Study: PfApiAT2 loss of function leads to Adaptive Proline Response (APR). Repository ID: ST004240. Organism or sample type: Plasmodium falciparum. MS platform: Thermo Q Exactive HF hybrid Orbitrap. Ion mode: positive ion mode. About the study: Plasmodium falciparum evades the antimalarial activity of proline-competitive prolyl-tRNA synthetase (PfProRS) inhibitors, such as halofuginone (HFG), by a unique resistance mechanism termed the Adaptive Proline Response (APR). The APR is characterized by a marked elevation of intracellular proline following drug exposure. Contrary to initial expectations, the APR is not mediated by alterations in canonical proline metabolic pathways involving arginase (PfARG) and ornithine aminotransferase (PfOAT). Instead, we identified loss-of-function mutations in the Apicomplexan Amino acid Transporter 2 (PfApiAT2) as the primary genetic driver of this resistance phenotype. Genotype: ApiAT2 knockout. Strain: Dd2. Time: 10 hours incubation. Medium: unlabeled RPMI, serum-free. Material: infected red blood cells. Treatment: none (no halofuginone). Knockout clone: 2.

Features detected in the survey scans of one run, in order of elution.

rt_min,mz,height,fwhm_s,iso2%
9.03,146.165,1.5e6,11,-
9.03,189.135,1.2e6,3,-
9.03,186.230,4.3e5,4,-
9.03,485.199,2.8e5,8,-
9.06,143.997,1.8e6,11,-
9.06,118.082,3.8e5,3,-
9.06,102.128,1.8e6,5,-
9.06,214.100,4.2e5,32,-
9.07,186.230,4.2e5,4,-
9.07,116.071,1.8e6,1,-
9.07,270.144,3.3e5,4,-
9.10,142.026,3.0e6,4,-
9.10,132.121,2.1e6,2,-
9.10,104.107,1.7e6,2,-
9.10,186.213,4.4e5,9,-
9.10,186.215,5.2e5,1,-
9.10,118.080,5.0e5,3,-
9.11,164.008,4.4e5,18,-
9.11,188.074,8.3e5,5,-
9.11,158.040,3.1e5,6,-
9.11,309.137,1.1e6,5,-
9.12,120.093,4.0e5,5,-
9.12,139.097,3.1e5,4,-
9.12,206.140,2.8e5,12,-
9.12,142.026,2.7e6,12,-
9.12,119.084,1.1e6,5,-
9.12,107.070,4.1e5,63,-
9.13,235.165,9.8e5,3,-
9.13,273.121,4.4e5,3,-
9.13,303.300,4.0e5,4,-
9.14,141.000,2.7e6,176,-
9.14,104.107,1.5e6,4,-
9.15,102.128,1.8e6,2,-
9.15,216.096,3.0e5,26,-
9.16,186.230,4.1e5,7,-
9.18,72.081,2.6e5,3,-
9.18,265.177,1.0e6,14,-
9.18,325.132,3.3e5,5,-
9.19,102.128,1.8e6,4,-
9.20,186.213,4.3e5,6,-
9.21,118.065,8.2e5,2,-
9.22,104.107,1.4e6,5,-
9.23,376.227,3.5e5,4,-
9.23,72.081,3.1e5,6,-
9.24,186.113,5.4e5,4,-
9.24,146.165,2.4e6,13,-
9.24,375.223,2.0e6,5,-
9.24,186.230,4.3e5,9,-
9.24,70.065,3.1e5,4,-
9.25,102.128,1.8e6,1,-
9.25,187.218,2.8e5,2,-
9.26,118.065,9.2e5,3,-
9.26,129.139,3.0e5,20,-
9.26,335.063,4.6e5,9,-
9.26,127.123,3.9e5,5,-
9.28,116.071,2.4e6,14,-
9.29,130.097,7.4e5,2,-
9.30,157.170,5.4e5,4,-
9.30,214.079,4.3e5,9,-
9.30,292.197,1.9e6,6,-
9.30,102.128,1.8e6,3,-
9.30,213.075,4.9e5,6,-
9.30,187.218,2.7e5,8,-
9.31,219.083,3.7e5,4,-
9.31,259.071,3.3e5,4,-
9.31,349.230,3.4e6,4,-
9.31,142.026,1.9e6,7,-
9.31,371.212,8.4e5,3,-
9.31,114.103,2.7e5,5,-
9.32,176.116,2.9e6,6,-
9.32,116.071,2.8e6,4,-
9.32,158.092,1.4e6,3,-
9.32,186.214,5.0e5,12,-
9.32,214.080,4.4e5,12,-
9.32,197.101,3.3e6,5,-
9.32,130.097,1.2e6,5,-
9.32,131.129,7.1e5,4,-
9.32,186.230,4.3e5,12,-
9.32,157.108,3.9e5,3,-
9.33,179.090,4.4e5,5,-
9.33,72.081,3.0e5,3,-
9.34,177.123,7.4e5,6,-
9.34,70.065,5.5e5,7,-
9.34,84.960,1.1e6,5,-
9.34,157.108,3.8e5,2,-
9.35,123.056,2.6e6,2,-
9.36,332.561,1.1e6,7,-
9.36,124.087,9.2e5,17,-
9.36,186.213,4.8e5,14,-
9.37,144.095,4.0e5,2,-
9.38,102.128,1.6e6,3,-
9.38,215.088,3.1e5,4,-
9.38,116.071,2.6e6,1,-
9.38,132.102,1.1e6,4,-
9.38,72.081,3.2e5,3,-
9.39,200.128,4.4e5,4,-
9.39,686.097,3.4e5,6,-
9.40,166.084,1.6e6,3,-
9.40,203.150,7.2e5,5,-
9.40,186.230,4.6e5,6,-
